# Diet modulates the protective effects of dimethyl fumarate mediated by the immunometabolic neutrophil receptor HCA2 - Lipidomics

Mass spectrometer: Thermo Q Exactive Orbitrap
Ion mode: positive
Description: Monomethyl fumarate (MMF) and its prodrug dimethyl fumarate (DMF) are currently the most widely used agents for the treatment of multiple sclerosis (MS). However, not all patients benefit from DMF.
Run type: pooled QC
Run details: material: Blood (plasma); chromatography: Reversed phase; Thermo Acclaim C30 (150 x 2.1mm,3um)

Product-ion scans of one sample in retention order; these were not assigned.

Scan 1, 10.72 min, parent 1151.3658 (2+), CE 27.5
184.0733 100
222.3194 21
315.9747 25
506.2188 29
571.3890 26
1309.2466 42
1668.2993 36

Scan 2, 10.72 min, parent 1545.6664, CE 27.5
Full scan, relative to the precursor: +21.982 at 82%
124.9997 2
146.9818 2
184.0739 100
198.0894 3
760.5953 2
786.6053 2

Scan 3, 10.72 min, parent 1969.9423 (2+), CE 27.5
322.8790 26
512.2084 26
577.5237 33
782.5700 100
1033.6433 27
1589.6382 33
1838.6622 31
1877.2179 29
3059.0291 34

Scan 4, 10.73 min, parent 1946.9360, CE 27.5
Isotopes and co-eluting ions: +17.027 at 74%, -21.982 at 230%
146.9814 71
184.0733 100
185.0763 27
198.0899 26
376.2741 24
445.2762 23
599.5043 99
649.5148 45
713.5685 30
723.4899 43
778.4796 42
782.5753 83
808.1774 27
839.1013 32

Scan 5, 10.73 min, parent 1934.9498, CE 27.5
146.9816 59
184.0735 100
223.4873 28
241.9723 27
389.7334 29
497.2246 39
599.5032 94
723.5000 55
751.1985 42
754.3782 34
782.5750 87
955.5336 38

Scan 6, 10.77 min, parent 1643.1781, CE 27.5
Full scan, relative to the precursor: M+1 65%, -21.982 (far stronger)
146.9822 25
184.0738 2
198.0893 5
341.3051 5
489.2396 4
627.5372 8
628.5473 4
649.5187 100
650.5214 56
773.5106 33
774.5142 18
832.5843 24
833.5864 14

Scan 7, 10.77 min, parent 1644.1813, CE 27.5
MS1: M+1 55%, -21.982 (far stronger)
146.9822 35
184.0738 90
198.0893 8
341.3065 8
628.5392 9
649.5186 92
650.5227 100
651.5244 32
773.5101 25
774.5134 32
775.5211 14
832.5829 18
833.5931 23
834.5942 11

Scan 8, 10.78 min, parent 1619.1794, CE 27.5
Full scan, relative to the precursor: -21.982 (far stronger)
125.0002 3
146.9821 8
184.0739 100
198.0893 3
625.5173 5
649.5177 10
650.5215 8
773.5116 4
774.5199 3
810.6027 4
832.5847 4
833.5878 2

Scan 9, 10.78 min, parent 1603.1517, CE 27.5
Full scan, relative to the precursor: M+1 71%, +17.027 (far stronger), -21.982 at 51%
125.0000 3
184.0738 100
185.0770 5
811.6079 3

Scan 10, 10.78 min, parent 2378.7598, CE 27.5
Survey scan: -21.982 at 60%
184.0737 100
198.0890 13
554.4373 11
599.5037 35
600.5031 11
625.5181 11
649.5185 53
650.5310 18
723.5015 20
760.3908 10
773.5059 22
782.5678 32
832.5863 32
1118.8949 12

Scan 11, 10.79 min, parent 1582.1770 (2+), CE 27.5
461.9985 32
551.7264 36
577.7904 33
599.5040 86
649.5183 100
723.4958 42
724.5037 39
760.5862 53
773.5117 61
782.5699 64
832.5928 80
1303.4685 44
1512.2578 43
1550.0494 48

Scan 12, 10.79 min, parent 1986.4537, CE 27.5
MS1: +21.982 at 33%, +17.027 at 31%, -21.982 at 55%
146.9815 19
184.0739 100
198.0892 9
383.1747 6
582.6035 6
599.5068 16
649.5206 41
650.5192 14
723.4988 14
773.5176 18
782.5700 19
825.6677 6
832.5878 18
1965.0620 7

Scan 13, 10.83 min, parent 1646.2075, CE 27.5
125.0002 3
184.0739 100
649.5228 2
650.5259 3

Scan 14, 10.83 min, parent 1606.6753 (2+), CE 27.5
526.3307 10
599.5035 27
627.5312 10
649.5206 100
650.5220 21
723.5001 18
773.5167 50
774.5073 14
782.5642 29
795.6123 11
810.6017 33
811.6102 9
832.5809 73
833.5884 22

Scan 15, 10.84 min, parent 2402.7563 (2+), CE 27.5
599.5049 30
649.5175 100
650.5238 21
723.4984 27
724.4991 10
773.5137 65
782.5706 46
783.5846 11
810.6083 12
832.5850 96
833.5947 38
1199.2843 11

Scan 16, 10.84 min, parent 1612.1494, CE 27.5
125.0004 3
184.0739 100
810.6119 3

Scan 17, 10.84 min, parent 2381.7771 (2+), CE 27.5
587.5000 12
649.5209 18
760.5944 49
810.6026 100
811.3852 13
811.6145 39
935.0748 14
1571.1998 18
2017.8052 15
3573.0867 20

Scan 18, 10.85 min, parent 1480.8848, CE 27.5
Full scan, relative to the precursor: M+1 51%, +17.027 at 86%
126.0554 44
144.0657 18
186.0766 53
204.0875 100
262.2529 41
264.2688 65
290.0878 23
507.2063 24
507.2866 19
552.9705 13
615.6931 14
628.6003 15
826.1069 18
1213.3154 16

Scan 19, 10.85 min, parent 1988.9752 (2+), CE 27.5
380.5423 21
428.0649 17
527.0378 20
649.5296 25
650.5132 30
760.5876 30
786.6018 54
810.5976 100
811.6057 46
870.2987 24
970.7868 23
1083.8585 25
1234.0183 23
2350.1650 26

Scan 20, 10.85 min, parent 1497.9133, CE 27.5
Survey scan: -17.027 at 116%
138.0559 24
186.0764 42
204.0874 100
262.2544 21
264.2683 32
383.8463 20
772.5020 21

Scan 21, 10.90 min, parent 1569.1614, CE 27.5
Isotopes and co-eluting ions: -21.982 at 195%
124.9994 2
143.7300 2
184.0739 100
185.0770 3
198.0897 3
213.4027 2
351.1911 2
418.5281 3
735.6712 3
932.1534 3
936.6504 3
1103.7563 3
1370.5192 3

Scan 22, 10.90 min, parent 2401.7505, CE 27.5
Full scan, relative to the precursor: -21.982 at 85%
184.0739 100
185.0784 6
192.4167 8
205.0953 7
252.5791 8
399.9211 9
649.5193 49
773.5168 34
832.5921 29
1459.3636 11

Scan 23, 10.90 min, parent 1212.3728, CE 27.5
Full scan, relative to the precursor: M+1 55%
86.0966 15
91.9507 100
146.9826 44
577.5217 12
599.5007 15
615.2723 9
649.5232 50
748.1654 9
773.5099 18
782.5710 12
832.5826 15
864.4349 9
985.3452 9
1133.0619 8

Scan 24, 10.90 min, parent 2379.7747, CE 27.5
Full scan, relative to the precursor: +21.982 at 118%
184.0738 100
193.8117 9
198.8116 10
510.5504 13
631.2894 12
649.5121 18
650.5270 15
1010.0365 14

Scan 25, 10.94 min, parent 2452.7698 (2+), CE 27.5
341.3061 3
489.2406 2
627.5342 7
649.5188 89
650.5222 20
651.5243 2
773.5117 63
774.5156 18
824.6172 4
832.5850 100
833.5888 24
834.5927 2
1642.1777 7
1643.1835 5

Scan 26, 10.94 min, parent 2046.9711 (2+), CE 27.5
341.3057 3
489.2387 3
627.5369 8
649.5187 100
650.5220 26
651.5284 3
773.5113 61
774.5140 20
824.6184 4
832.5850 86
833.5884 28
834.5934 4
1642.1838 5
1643.1715 3

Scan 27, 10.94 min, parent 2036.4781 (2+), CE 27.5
625.5175 12
627.5347 7
649.5187 100
650.5222 28
749.5154 9
773.5114 68
774.5135 22
808.5850 18
809.5909 9
810.6005 14
824.6144 5
832.5856 98
833.5893 34
834.5853 6

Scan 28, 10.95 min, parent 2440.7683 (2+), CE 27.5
625.5218 7
627.5375 6
649.5193 90
650.5219 23
749.5142 7
773.5106 62
774.5118 17
808.5882 15
809.5900 3
810.6031 3
824.6245 5
832.5858 100
833.5873 27
1642.1667 8

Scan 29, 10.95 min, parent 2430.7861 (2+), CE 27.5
649.5198 85
650.5207 52
651.5272 15
773.5126 56
774.5145 44
775.5189 15
808.5847 19
809.5884 17
810.6039 83
811.6002 21
832.5845 100
833.5880 73
834.5898 30
1620.1814 22

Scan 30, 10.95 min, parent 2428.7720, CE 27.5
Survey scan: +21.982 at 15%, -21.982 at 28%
184.0739 15
198.0896 11
599.5094 8
625.5232 6
627.5375 8
649.5190 100
650.5226 44
651.5287 7
723.4974 6
773.5119 43
774.5143 16
782.5652 8
832.5856 53
833.5890 20

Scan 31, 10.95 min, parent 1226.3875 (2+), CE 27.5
184.0739 100
625.5210 13
627.5382 9
649.5189 82
650.5220 38
651.5237 7
749.5159 10
773.5123 35
774.5093 19
808.5907 7
810.6022 13
832.5875 42
833.5951 19
834.5912 8

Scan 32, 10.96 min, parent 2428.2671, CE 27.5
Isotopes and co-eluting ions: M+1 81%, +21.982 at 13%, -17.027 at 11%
184.0740 13
198.0896 10
341.3058 5
599.5049 10
625.5181 5
627.5372 8
649.5184 100
650.5220 33
723.4973 6
773.5094 45
774.5148 14
782.5695 13
832.5851 49
833.5855 16

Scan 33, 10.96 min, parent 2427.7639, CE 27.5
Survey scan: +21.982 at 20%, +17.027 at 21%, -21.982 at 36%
184.0736 19
198.0890 9
599.5045 10
627.5409 8
649.5185 100
650.5197 26
723.4968 8
773.5103 46
774.5143 11
782.5704 10
808.5786 4
832.5854 54
833.5882 14
834.5931 3

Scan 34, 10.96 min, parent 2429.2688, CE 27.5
184.0736 21
198.0899 14
599.4978 9
625.5212 7
627.5397 9
649.5189 100
650.5234 41
651.5245 11
723.4928 7
773.5115 53
774.5127 22
782.5662 7
832.5845 55
833.5855 22

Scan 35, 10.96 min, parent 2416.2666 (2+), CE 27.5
507.3027 8
599.5037 10
649.5190 80
650.5198 24
723.5016 10
749.5221 8
773.5115 51
774.5158 17
782.5673 15
808.5841 18
832.5861 100
833.5870 33
1642.1904 10
2709.4460 9

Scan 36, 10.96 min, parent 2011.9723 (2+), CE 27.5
599.5067 15
625.5202 11
649.5176 100
650.5206 45
651.5258 11
723.4967 15
773.5125 60
774.5134 26
782.5740 27
783.5757 16
808.5851 12
810.5974 22
832.5856 84
833.5884 43

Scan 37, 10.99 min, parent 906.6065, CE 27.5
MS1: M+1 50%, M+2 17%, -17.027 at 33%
66.0912 11
91.9503 100
258.9148 14
398.8551 15
402.3669 13
504.3273 14

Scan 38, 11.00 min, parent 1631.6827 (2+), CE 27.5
625.5198 19
626.5230 9
649.5183 100
650.5214 45
651.5291 13
749.5118 14
773.5116 54
774.5150 27
775.5178 10
808.5851 20
809.5861 15
810.6016 11
832.5846 66
833.5893 36

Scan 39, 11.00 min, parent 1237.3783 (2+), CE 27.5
341.3057 4
489.2393 3
627.5363 7
649.5186 100
650.5209 30
773.5107 44
774.5146 14
832.4259 2
832.5849 44
833.5896 16

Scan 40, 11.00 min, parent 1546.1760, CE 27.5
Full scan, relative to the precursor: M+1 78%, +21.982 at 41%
124.9999 2
184.0739 100
760.5935 2

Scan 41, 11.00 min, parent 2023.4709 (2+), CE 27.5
599.5069 9
625.5195 23
627.5411 6
649.5180 100
650.5197 25
723.4934 6
749.5130 27
773.5106 68
774.5136 19
782.5692 13
808.5847 36
809.5952 10
832.5859 86
833.5892 29

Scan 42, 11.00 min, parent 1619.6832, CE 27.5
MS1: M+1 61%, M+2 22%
146.9822 17
184.0738 100
198.0895 5
625.5193 13
626.5224 8
649.5184 20
650.5210 13
749.5082 4
750.5167 5
773.5117 8
774.5148 6
808.5820 5
810.6003 5
832.5845 5

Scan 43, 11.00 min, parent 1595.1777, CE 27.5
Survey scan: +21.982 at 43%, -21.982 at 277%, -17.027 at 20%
124.9996 3
146.9822 24
184.0739 100
198.0891 6
603.5383 6
604.5426 4
625.5189 25
626.5231 15
649.5229 6
650.5231 4
749.5112 14
750.5152 9
808.5832 12
809.5897 11

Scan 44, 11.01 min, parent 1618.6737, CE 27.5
146.9822 52
184.0740 7
198.0894 9
341.3065 6
603.5360 18
625.5187 66
626.5207 5
627.5363 7
649.5187 100
650.5212 12
749.5118 32
773.5113 33
808.5858 27
832.5842 29

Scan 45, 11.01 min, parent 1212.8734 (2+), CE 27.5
591.7964 13
599.5068 21
625.5192 30
649.5209 100
650.5273 24
723.4830 14
749.5151 18
773.5038 54
808.5853 28
819.2657 15
832.5937 51
833.5971 20
977.3607 16
1461.6561 16

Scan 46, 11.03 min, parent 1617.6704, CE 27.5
146.9822 61
198.0897 12
478.0277 12
513.0287 11
607.9813 13
625.5195 59
648.5756 19
649.5184 100
675.2156 14
749.5130 37
773.5115 33
808.5886 35
832.5868 38
1203.3108 14

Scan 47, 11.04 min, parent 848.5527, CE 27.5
86.0967 5
91.9516 11
184.0738 100

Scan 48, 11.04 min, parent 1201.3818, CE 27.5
86.0967 32
91.9508 48
146.9821 100
188.2097 5
198.0901 5
244.7802 5
310.1521 5
427.8816 5
465.2338 7
603.5369 31
625.5198 95
626.5211 13
749.5134 39
808.5858 37

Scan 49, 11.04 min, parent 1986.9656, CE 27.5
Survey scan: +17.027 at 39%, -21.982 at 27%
146.9821 39
184.0740 36
198.0895 14
502.3339 7
506.3625 9
599.5052 7
603.5316 23
625.5187 100
626.5200 7
649.5181 9
749.5115 51
750.5116 9
808.5842 59
809.5983 7

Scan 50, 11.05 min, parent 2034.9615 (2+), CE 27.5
432.3203 34
476.9551 28
497.9289 30
625.5163 56
626.5186 38
695.0683 33
749.5091 64
808.5853 100
809.5907 59
934.8894 33
1051.4288 33
1627.3168 35
2319.5081 42
2323.4270 44

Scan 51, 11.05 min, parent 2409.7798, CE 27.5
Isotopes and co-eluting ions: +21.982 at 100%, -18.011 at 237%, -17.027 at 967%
184.0739 100
185.0780 4
198.0886 6
211.9951 3
263.5240 3
284.1169 3
295.0547 3
625.5169 6
749.5056 8
786.6128 7
808.5843 8
809.5820 7
1432.7517 5
2187.1106 5

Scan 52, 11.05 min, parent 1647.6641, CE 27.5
117.7342 4
120.4924 4
146.9816 5
158.5240 4
170.2744 5
183.1828 5
184.0738 100
185.0782 7
192.3615 5
273.5605 5
331.1519 6
399.5792 6
450.9539 7
550.3865 6

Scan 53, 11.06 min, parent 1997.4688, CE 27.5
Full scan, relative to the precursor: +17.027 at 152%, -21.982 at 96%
143.6371 12
184.0739 100
198.0894 45
391.5770 20
502.3303 49
506.3640 46
507.3636 26
512.0026 19
789.4216 22
824.5524 28

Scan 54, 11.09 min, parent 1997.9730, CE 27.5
184.0737 100
198.0895 74
292.0634 19
340.8612 22
502.3304 52
506.3637 34
556.0579 28
603.5374 29
759.1176 29
852.2382 29
1082.2657 29
1284.5742 35
1305.4384 31
1763.8326 40

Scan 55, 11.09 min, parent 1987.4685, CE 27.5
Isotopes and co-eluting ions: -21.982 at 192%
146.9822 43
184.0739 18
198.0894 14
465.2369 4
502.3290 4
603.5359 27
604.5458 7
625.5181 100
626.5214 19
749.5103 67
750.5133 10
808.5852 73
809.5881 16
1597.1389 4

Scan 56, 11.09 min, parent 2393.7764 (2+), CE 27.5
603.5372 13
625.5182 66
626.5215 21
649.5190 14
749.5121 56
750.5161 22
773.5069 9
808.5843 100
809.5883 43
810.5920 7
832.5878 19
833.5898 8
834.6028 7
1594.1724 8

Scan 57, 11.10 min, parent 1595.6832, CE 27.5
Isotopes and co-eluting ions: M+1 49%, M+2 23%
124.9998 3
146.9822 27
184.0738 100
198.0889 5
603.5355 9
604.5400 5
625.5182 34
626.5222 27
749.5115 18
750.5145 13
786.6093 2
808.5844 14
809.5876 13
810.6007 4

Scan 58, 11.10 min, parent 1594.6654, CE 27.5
146.9821 48
184.0738 8
198.0897 6
465.2372 3
603.5366 27
604.5386 2
625.5181 100
626.5228 10
749.5103 51
750.5118 6
808.5844 47
809.5799 5

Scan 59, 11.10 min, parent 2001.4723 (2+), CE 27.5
603.5353 17
625.5182 61
626.5240 33
649.5184 14
651.5355 10
749.5121 67
750.5103 22
773.5110 9
808.5829 100
809.5867 62
810.5890 14
832.5868 19
833.5857 10
834.6052 13

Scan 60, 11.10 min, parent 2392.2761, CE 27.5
184.0739 85
198.0894 19
502.3272 12
506.3624 16
507.3596 11
603.5314 20
625.5182 100
626.5209 21
649.5215 19
749.5089 47
750.5182 12
773.1255 11
808.5817 75
930.3033 12
